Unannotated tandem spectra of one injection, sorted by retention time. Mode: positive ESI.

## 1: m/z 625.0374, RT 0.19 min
strong (>30%): 622.0287 623.0311
medium (5-30%): 477.9879 540.0049 558.0160
weak (<5%): 331.9530 351.9584 393.9704 413.9766 415.9709 455.9854 475.9946 478.9899 541.0073

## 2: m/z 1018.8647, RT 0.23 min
strong (>30%): 168.0663 204.0874 366.1372
medium (5-30%): 126.0559 138.0559 163.0602 167.0336 186.0755 205.0910 229.0933 274.0918 289.0979 334.1354 444.1620 528.1889 537.2130 538.2148 713.7726

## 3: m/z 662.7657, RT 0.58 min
strong (>30%): 204.0869 274.0915 292.1035
medium (5-30%): 121.0271 126.0541 138.0549 167.0352 168.0663 186.0755 189.1224 196.0619 197.0449 215.0575 232.0829 256.0796 270.1434 275.0937 377.2027

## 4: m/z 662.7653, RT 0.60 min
strong (>30%): 126.0546 167.0341 186.0762 189.1231 204.0865 274.0916 292.1041
medium (5-30%): 121.0269 136.0385 138.0566 144.0676 179.0338 196.0625 197.0449 256.0812 270.1456 275.0963 377.2005

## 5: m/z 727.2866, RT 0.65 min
strong (>30%): 274.0933
medium (5-30%): 121.0305 126.0540 151.0399 167.0341 179.0346 186.0764 196.0601 197.0453 204.0868 214.0733 256.0825 275.0952 292.1013 300.1176 318.1264 399.1844 506.2404

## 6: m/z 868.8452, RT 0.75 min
strong (>30%): 274.0920
medium (5-30%): 138.0540 167.0341 186.0763 197.0435 204.0852 217.1166 256.0807 275.0955 292.1034 318.1631 348.1027 555.2370 573.2495 603.3045 622.0338 789.3591 790.3602

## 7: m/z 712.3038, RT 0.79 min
strong (>30%): 167.0342 197.0426 274.0921 292.1017 476.2823 679.3627 680.3657
medium (5-30%): 121.0284 172.0615 179.0342 186.0769 196.0613 204.0860 214.0700 215.0531 275.0944 477.2879 681.3641

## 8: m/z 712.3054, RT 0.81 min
strong (>30%): 167.0335 274.0917 476.2822 679.3602
medium (5-30%): 121.0286 126.0541 179.0330 186.0769 196.0603 197.0442 204.0836 215.0546 256.0790 259.1419 275.0952 292.1014 477.2851 680.3641

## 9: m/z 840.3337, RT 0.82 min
strong (>30%): 274.0922 292.1015 732.3360
medium (5-30%): 138.0534 167.0345 179.0318 186.0740 197.0438 204.0855 215.0539 217.1180 256.0811 275.0954 480.2069 498.2190 516.2300 733.3424 734.3459

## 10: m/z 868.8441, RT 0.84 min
strong (>30%): 167.0340 274.0914 292.1013
medium (5-30%): 121.0275 179.0340 197.0465 199.1081 204.0864 217.1193 256.0820 275.0947 555.2370 573.2529 574.2549 603.2979 622.0269 789.3611 790.3660

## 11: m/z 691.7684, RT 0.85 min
strong (>30%): 197.0457 204.0855 274.0912 292.1026
medium (5-30%): 121.0280 126.0547 138.0544 151.0397 167.0344 179.0342 186.0741 198.0478 214.0722 215.0541 217.1149 219.1337 232.0811 435.2072

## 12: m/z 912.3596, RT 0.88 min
strong (>30%): 274.0920
medium (5-30%): 126.0579 167.0325 179.0332 186.0773 197.0442 204.0870 215.0556 217.1187 256.0787 275.0955 292.1029 603.2913 642.2695 660.2765 661.2852 876.3925 877.3967

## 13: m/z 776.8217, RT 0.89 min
strong (>30%): 167.0338 204.0853 274.0920 605.3105
medium (5-30%): 126.0536 138.0548 168.0655 197.0449 215.0562 229.1219 232.0793 256.0806 270.1431 292.1028 399.1869 498.2545 516.2653 606.3146

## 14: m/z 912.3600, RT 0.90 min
strong (>30%): 274.0921 292.1015 876.3933
medium (5-30%): 126.0550 167.0322 179.0339 186.0757 197.0439 204.0871 217.1197 275.0946 495.1784 603.2981 624.2621 642.2768 660.2839 661.2896 877.3909

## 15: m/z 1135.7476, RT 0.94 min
strong (>30%): 138.0544 168.0665 204.0865 274.0924 292.1021 366.1388
medium (5-30%): 126.0532 167.0342 186.0757 197.0447 275.0954 293.1021 367.1391 528.1907 657.2359 755.2762 874.3281 1077.4283

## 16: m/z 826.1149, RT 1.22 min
strong (>30%): 188.0709 622.0277
medium (5-30%): 146.0616 189.0741 205.0960 206.0989 540.0063 623.0293
weak (<5%): 179.0374 205.0448 273.9926 292.1122 388.1251 478.9590 530.5265 621.8997 622.2372 624.0403

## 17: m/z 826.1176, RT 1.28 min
strong (>30%): 622.0287
medium (5-30%): 188.0704 205.0973 274.0947 623.0271
weak (<5%): 146.0601 168.0657 180.0155 206.0995 245.1259 253.1091 275.0847 278.0553 307.0976 397.1175 540.0061 598.5391 622.9399

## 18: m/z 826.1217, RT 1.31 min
strong (>30%): 188.0719 622.0297
medium (5-30%): 146.0597 205.0970 206.1014 623.0341
weak (<5%): 106.0645 115.0581 116.0235 159.0919 189.0756 191.0832 204.0875 274.0965 307.1156 403.0724 540.0095 622.8870

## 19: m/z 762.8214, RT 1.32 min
strong (>30%): 179.0355 274.0917 388.1566 460.2417 577.3132
medium (5-30%): 167.0329 172.0609 182.0431 186.0745 189.1218 197.0440 201.1233 204.0839 256.0835 275.0956 292.1036 324.1404 366.1417

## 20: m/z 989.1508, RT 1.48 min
strong (>30%): 307.1107 324.1368
medium (5-30%): 106.0641 147.0914 151.0876 160.0413 174.0601 175.0866 191.0839 192.0674 204.0931 209.0904 279.1172 306.1331 308.1104 325.1410 326.1398 368.1268

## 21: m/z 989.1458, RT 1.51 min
strong (>30%): 307.1113 324.1376
medium (5-30%): 106.0652 147.0920 151.0862 160.0417 174.0576 175.0863 191.0855 204.0852 209.0887 261.1038 279.1145 308.1165 325.1402 368.1261
weak (<5%): 189.0699 308.0831

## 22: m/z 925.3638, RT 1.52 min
strong (>30%): 175.0862 204.0870 274.0902 324.1363 368.1246 534.2730
medium (5-30%): 167.0354 186.0745 189.0719 191.0857 209.0887 292.1009 307.1115 325.1364 366.1423 495.1747 528.2972 737.3584

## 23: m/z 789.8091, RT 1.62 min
strong (>30%): 274.0921 344.1803 631.2897
medium (5-30%): 121.0268 167.0332 168.0655 197.0436 204.0874 214.0736 215.0553 227.1040 256.0814 275.0968 292.1024 345.1854 366.1343 431.2104 613.2834

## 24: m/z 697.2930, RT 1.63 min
strong (>30%): 167.0348 197.0453 204.0862 274.0918
medium (5-30%): 121.0277 126.0545 154.0491 179.0331 186.0754 214.0720 215.0554 219.1361 228.1340 256.0820 292.1039 329.1831 446.2587 449.2052

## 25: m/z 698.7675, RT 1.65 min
strong (>30%): 167.0358 204.0870 274.0911
medium (5-30%): 121.0284 126.0538 179.0354 185.0916 186.0746 196.0606 197.0446 228.1325 247.1109 256.0797 275.0961 292.1016 316.1339 449.2058 495.1778

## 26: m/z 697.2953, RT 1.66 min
strong (>30%): 167.0324 197.0438 204.0860 274.0916 292.1030
medium (5-30%): 104.0535 126.0547 138.0538 179.0334 186.0774 215.0555 219.1356 247.1109 256.0816 275.0963 316.1331 446.2609 449.2048

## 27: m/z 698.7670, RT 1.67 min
strong (>30%): 274.0914
medium (5-30%): 121.0282 138.0542 167.0348 179.0343 185.0922 186.0747 197.0448 203.1030 204.0867 232.0824 247.1116 256.0804 275.0952 292.1028 316.1328 334.1413 449.2033

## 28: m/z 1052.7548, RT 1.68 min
strong (>30%): 204.0867 274.0922 292.1011
medium (5-30%): 121.0285 126.0544 138.0544 167.0338 168.0644 186.0756 196.0592 197.0460 214.0695 232.0820 256.0846 275.0952 366.1371 495.1776 530.2797

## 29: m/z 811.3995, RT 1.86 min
strong (>30%): 126.0546 186.0761 204.0864 274.0914
medium (5-30%): 138.0550 144.0652 167.0343 179.0336 197.0446 211.1448 215.1382 256.0814 275.0933 292.1021 308.1966 650.3864 751.4328 752.4369

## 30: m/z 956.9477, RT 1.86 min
strong (>30%): 274.0916
medium (5-30%): 121.0265 126.0561 138.0546 167.0333 179.0351 186.0759 197.0439 204.0865 214.0693 215.0569 215.1389 232.0828 256.0804 275.0953 292.1019 366.1384 751.4338

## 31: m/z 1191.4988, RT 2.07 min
strong (>30%): 462.2667 463.2700 480.2771 498.2875
medium (5-30%): 337.2522 464.2676 478.2592 481.2804 482.2769 499.2903 500.2894 516.2975 1013.5745 1014.5794 1031.5883 1032.5890 1111.5448
weak (<5%): 1112.5476

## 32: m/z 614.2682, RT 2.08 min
strong (>30%): 337.2516 462.2658 463.2699
medium (5-30%): 126.0218 208.0639 209.1306 227.1431 319.2411 338.2553 464.2668 480.2751
weak (<5%): 199.1471 213.1636 227.1776 241.1933 320.2439 481.2791 498.2868

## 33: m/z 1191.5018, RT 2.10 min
strong (>30%): 462.2661 463.2688 480.2767 498.2870
medium (5-30%): 337.2521 464.2656 481.2792 482.2766 499.2900 500.2915 516.2967 1013.5776 1014.5829 1031.5857 1032.5905 1111.5465
weak (<5%): 338.2542 1112.5448

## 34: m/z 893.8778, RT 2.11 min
strong (>30%): 462.2649 463.2692 480.2752
medium (5-30%): 126.0216 227.1419 319.2418 337.2516 338.2560 464.2681 481.2794 482.2721 498.2867 516.3002
weak (<5%): 208.0610 209.1349 476.2441 499.2885 517.3036

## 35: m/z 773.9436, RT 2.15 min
strong (>30%): 126.0218 462.2665 480.2766
medium (5-30%): 208.0643 319.2415 337.2519 338.2550 355.2625 463.2688 481.2797 482.2772 498.2871
weak (<5%): 159.1167 161.1324 356.2639 450.2648 464.2649 499.2902

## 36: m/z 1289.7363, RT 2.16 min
strong (>30%): 480.2765 481.2803
medium (5-30%): 126.0210 337.2525 462.2660 463.2687 482.2779 498.2864 499.2913 516.2966 1031.5891 1032.5897 1033.5914
weak (<5%): 355.2618 464.2648 483.2769 500.2885 517.3011

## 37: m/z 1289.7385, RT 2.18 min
strong (>30%): 480.2760
medium (5-30%): 126.0220 337.2528 462.2642 463.2717 464.2753 478.2617 481.2816 482.2786 496.2679 497.2706 498.2862 499.2898 515.2834 516.2974 1031.5889 1032.5925 1033.5887

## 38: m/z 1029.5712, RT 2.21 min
strong (>30%): 478.2606 480.2759 496.2716
medium (5-30%): 126.0212 208.0634 337.2523 353.2464 460.2476 461.2498 462.2684 463.2662 476.2477 479.2671 481.2738 497.2739 498.2813 512.2650 514.2789

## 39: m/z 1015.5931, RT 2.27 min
strong (>30%): 462.2665 463.2691 480.2763
medium (5-30%): 337.2525 338.2520 464.2730 481.2782 482.2783 498.2864 499.2881 516.2983
weak (<5%): 126.0213 208.0627 319.2441 463.1816 478.2633 500.2937 517.3042

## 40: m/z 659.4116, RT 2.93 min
strong (>30%): 659.4086
medium (5-30%): 149.0941 160.0379 161.0842 187.0755 271.1089 283.1426 290.0909 293.2039 299.1511 313.1198 315.1949 329.1782 335.2552 417.2239 418.2292 441.2164 615.3719

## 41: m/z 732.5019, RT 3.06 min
strong (>30%): 318.2995
medium (5-30%): 184.0719 282.2783 300.2888 319.3032
weak (<5%): 270.2790 283.2820 301.2935 320.3063

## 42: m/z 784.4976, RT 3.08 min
strong (>30%): 370.2944 371.2979
medium (5-30%): 85.0278 184.0737 311.2210
weak (<5%): 191.1793 209.1900 312.2246 372.3027

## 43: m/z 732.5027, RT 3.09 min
strong (>30%): 184.0728 318.2993
medium (5-30%): 111.1196 185.0786 270.2738 282.2791 300.2908 301.2934 319.3008
weak (<5%): 85.0381 125.0672 145.0994 147.9933 189.1297 265.2494 327.9355 501.2848 730.4520

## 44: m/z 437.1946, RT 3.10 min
strong (>30%): 437.1930
medium (5-30%): 85.0198 133.1026 144.0985 148.0311 149.0970 149.1364 174.0570 175.1162 184.0707 190.0868 204.0596 238.2076 248.1662 273.1004 303.1150 399.2659 399.3245

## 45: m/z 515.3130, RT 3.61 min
strong (>30%): 104.1068 459.2477
medium (5-30%): 146.9821 313.2726 460.2502 478.3298
weak (<5%): 86.0965 184.0738 216.9789 240.0964 314.2759 415.2220 479.3283

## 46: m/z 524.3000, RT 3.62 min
strong (>30%): 184.0735
medium (5-30%): 104.1073 124.9987 185.0772 223.9977 236.9476 254.9569 258.0029 282.0084 300.0114 313.2743 314.0276 478.3284 479.3347 496.2351 496.3368
weak (<5%): 163.0146 222.9623

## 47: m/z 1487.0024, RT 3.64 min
strong (>30%): 496.3395 991.6700
medium (5-30%): 104.1071 184.0734 497.3430 992.6733 993.6768
weak (<5%): 478.3268 498.3439 510.3535 599.4395

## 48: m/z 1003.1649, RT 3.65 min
strong (>30%): 104.1067 184.0738 496.3400 518.3210
medium (5-30%): 459.2479 460.2541 478.3275 497.3434 498.3467 510.3530 519.3229 991.6702 992.6716
weak (<5%): 185.0774 479.3321 520.3268 599.4320 993.6686

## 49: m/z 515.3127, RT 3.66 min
strong (>30%): 104.1063 459.2468
medium (5-30%): 86.0978 146.9820 313.2727 460.2492 478.3245
weak (<5%): 164.9889 176.9933 184.0729 415.2203

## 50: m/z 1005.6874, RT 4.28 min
strong (>30%): 184.0725 524.3713
medium (5-30%): 89.0622 104.1081 341.3033 487.2648 506.3497 525.3704 526.2812 526.3835 546.4032
weak (<5%): 105.1150 185.0750 225.1297 232.1333 333.0907 466.3044 560.3022

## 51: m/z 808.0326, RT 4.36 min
strong (>30%): 104.1061 184.0740 487.2784 546.3501 547.3561
medium (5-30%): 105.1087 146.9812 341.3065 488.2802 489.2874 543.3510 543.8387 544.3455 548.3500
weak (<5%): 240.0973 312.1265 487.1639 538.3895

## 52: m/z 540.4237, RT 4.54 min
strong (>30%): 184.0740 340.3212
medium (5-30%): 98.9880 102.0909 104.1063 105.1109 123.1179 144.0601 185.0751 239.1178 241.1051 253.1349 283.2629 284.2685 341.3186 366.3398 538.3527 540.4279

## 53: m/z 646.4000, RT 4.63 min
strong (>30%): 469.3651 470.3679
medium (5-30%): 199.0215 471.3719 646.3975
weak (<5%): 163.0001 165.0910 166.0934 181.0086 184.0752 451.3551

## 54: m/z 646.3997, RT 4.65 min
strong (>30%): 469.3646 470.3671
medium (5-30%): 199.0213 471.3747 646.3992
weak (<5%): 165.0899 181.0098 187.0717 627.3845 628.3940

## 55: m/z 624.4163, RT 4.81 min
strong (>30%): 165.0917 622.0290
medium (5-30%): 393.9719 475.9938 477.9883 540.0059 558.0158
weak (<5%): 166.0961 289.9445 331.9543 413.9784 415.9732 455.9885 541.0095

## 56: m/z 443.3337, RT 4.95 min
strong (>30%): 443.3325
medium (5-30%): 90.9686 103.0772 115.0518 137.1004 144.1079 146.0942 147.1190 161.1457 165.0918 306.8263 441.2344
weak (<5%): 145.0634 166.0933 182.8994 184.8904 261.1336 315.2373

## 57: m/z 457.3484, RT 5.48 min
strong (>30%): 457.3500
medium (5-30%): 85.0272 123.0799 133.1030 145.1020 175.1513 184.8843 194.9665 203.0937 237.1393

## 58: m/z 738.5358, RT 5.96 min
strong (>30%): 184.0738
medium (5-30%): 121.1040 126.0201 161.1368 185.0773 241.1921 337.2541 355.2607 462.2630 480.2784 735.5690
weak (<5%): 98.9862 119.0875 155.0244 157.1016 463.2725 481.2882 736.5646

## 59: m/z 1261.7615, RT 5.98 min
strong (>30%): 186.0773 204.0873 366.1398
medium (5-30%): 138.0544 144.0670 168.0656 187.0812 205.0898 367.1450 554.5145 572.5219
weak (<5%): 126.0563 145.0492 206.0894 368.1504 528.2017 573.5278

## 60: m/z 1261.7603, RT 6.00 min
strong (>30%): 186.0764 204.0873 366.1396
medium (5-30%): 144.0660 205.0901 367.1416
weak (<5%): 126.0542 138.0557 168.0661 187.0782 348.1291 368.1394 528.1943 554.5122 572.5224 573.5460

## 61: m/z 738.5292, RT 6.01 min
strong (>30%): 184.0736
medium (5-30%): 125.0029 126.0223 146.9787 185.0770 208.0635 337.2531 462.2607 480.2732
weak (<5%): 86.0936 164.0099 186.0807 319.2437 355.2170 355.2634 356.2754 481.2835 680.4617

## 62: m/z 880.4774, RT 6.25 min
strong (>30%): 305.9811
medium (5-30%): 86.0973 104.1055 133.0638 146.9862 184.0794 268.0039 283.9997 285.0103 305.9296 306.9846 579.1724 586.1568 782.5381 880.4755
weak (<5%): 250.0016 309.3114 388.3727

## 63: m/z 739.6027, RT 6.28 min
strong (>30%): 184.0736 381.2967
medium (5-30%): 86.0918 103.0389 126.0217 133.0845 135.1137 186.0786 237.1760 319.2322 337.2544 355.2664 381.2376 382.2975 462.2663 480.2814 537.4936 577.5253

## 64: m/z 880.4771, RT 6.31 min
strong (>30%): 305.9807 306.9840
medium (5-30%): 104.0826 104.1054 146.9807 184.0708 252.8404 283.9987 303.9829 304.0975 306.1015 322.0150 323.2073 569.2143 626.2536 642.1911 684.6346 880.4765

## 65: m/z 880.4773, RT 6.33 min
strong (>30%): 305.9790
medium (5-30%): 86.0678 86.0974 104.1098 146.9829 171.0462 184.0755 264.9084 275.9711 283.9960 286.9948 306.9808 307.9905 331.2185 340.0214 515.3228 603.5457 880.4850

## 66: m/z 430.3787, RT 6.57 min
strong (>30%): 165.0913
medium (5-30%): 136.0897 137.0921 163.1087 164.0843 166.0928 177.1303 191.1004 205.1256 219.1365 430.3779
weak (<5%): 109.1000 120.0770 138.1000 152.0813 162.0648 177.0925 206.1298

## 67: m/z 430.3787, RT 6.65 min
strong (>30%): 165.0911
medium (5-30%): 135.0811 136.0859 163.1147 164.0829 166.0937 177.0905 191.1084 205.1222 430.3776
weak (<5%): 137.0964 149.0935 167.0952 173.1361 175.1125 178.0964 187.1123 189.1344

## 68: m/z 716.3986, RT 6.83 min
strong (>30%): 119.0858 184.0723
medium (5-30%): 107.0906 109.1027 120.0892 133.0658 159.0445 185.0672 237.0961 251.1113 263.1387 271.1361 277.1037 285.1704 303.1833 431.2506 479.1910 573.4842

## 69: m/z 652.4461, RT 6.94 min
strong (>30%): 218.1539 435.2989
medium (5-30%): 219.1595 436.2997
weak (<5%): 115.0776 123.1152 148.0796 160.0784 178.1230 190.1154 205.1136 220.1620 302.3064 437.3066 621.4489 634.4763 636.4058 649.5090

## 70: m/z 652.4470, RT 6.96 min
strong (>30%): 218.1545 435.2984 436.3046
medium (5-30%): 219.1572 435.2167 437.3029 636.4250
weak (<5%): 103.0369 167.1104 189.0888 264.2729 265.2594 282.2857 340.1830 444.3344 608.4225 609.4086 636.5865

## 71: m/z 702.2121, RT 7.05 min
strong (>30%): 223.0641 225.0431 285.0099 299.0614 355.0698 356.0699 359.0295
medium (5-30%): 281.0531 297.0823 300.0635 303.0181 341.0158 357.0685 360.0291 371.1011 372.1061 373.0824 429.0879

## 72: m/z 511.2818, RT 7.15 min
strong (>30%): 142.9384
medium (5-30%): 83.0483 133.1053 144.9295 147.1188 160.9515 162.9455 312.8064
weak (<5%): 95.0830 142.8998 142.9702 143.9380 151.0974 256.2670 508.6020

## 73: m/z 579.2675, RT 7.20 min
strong (>30%): 164.9209
medium (5-30%): 121.0996 142.9381 143.9361 144.9376 160.9539 166.9168 185.0795 217.2054 289.2169 326.3872 431.7812 511.2805 577.4463
weak (<5%): 298.3016

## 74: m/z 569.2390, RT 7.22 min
strong (>30%): 164.9214
medium (5-30%): 95.0846 134.1066 142.9374 147.0950 165.9187 166.9187 182.9320 254.2960 266.2854 278.2154 282.2809 283.2621 310.3116 311.3163 329.2753 566.5544

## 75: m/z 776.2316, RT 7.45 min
strong (>30%): 223.0639 299.0612 355.0710 356.0696 359.0286
medium (5-30%): 167.0550 184.0718 225.0424 281.0514 285.0079 297.0826 300.0591 301.0585 341.0181 357.0679 371.0998 373.0821 429.0897

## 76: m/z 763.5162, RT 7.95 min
strong (>30%): 101.0700 184.0744
medium (5-30%): 81.0713 95.0866 102.0723 117.0893 155.0865 185.0719 216.9254 226.9466 270.2780 302.2156 309.2175 335.2285 632.2889 693.6202 761.5814 763.5255

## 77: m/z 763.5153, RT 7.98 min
strong (>30%): 184.0745
medium (5-30%): 101.0707 124.9984 184.0367 185.0759 216.9208 226.9526
weak (<5%): 97.0776 100.1108 186.0588 186.0819 201.1657 352.8963 409.2739 443.2411 508.3354 608.3583 692.6334

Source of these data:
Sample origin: Mus musculus
Mass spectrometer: impact
Material: feces
Genotype: ApoE knockout
Dataset: ApoE-Knockout Mice Hypoxia Antibiotics
Repository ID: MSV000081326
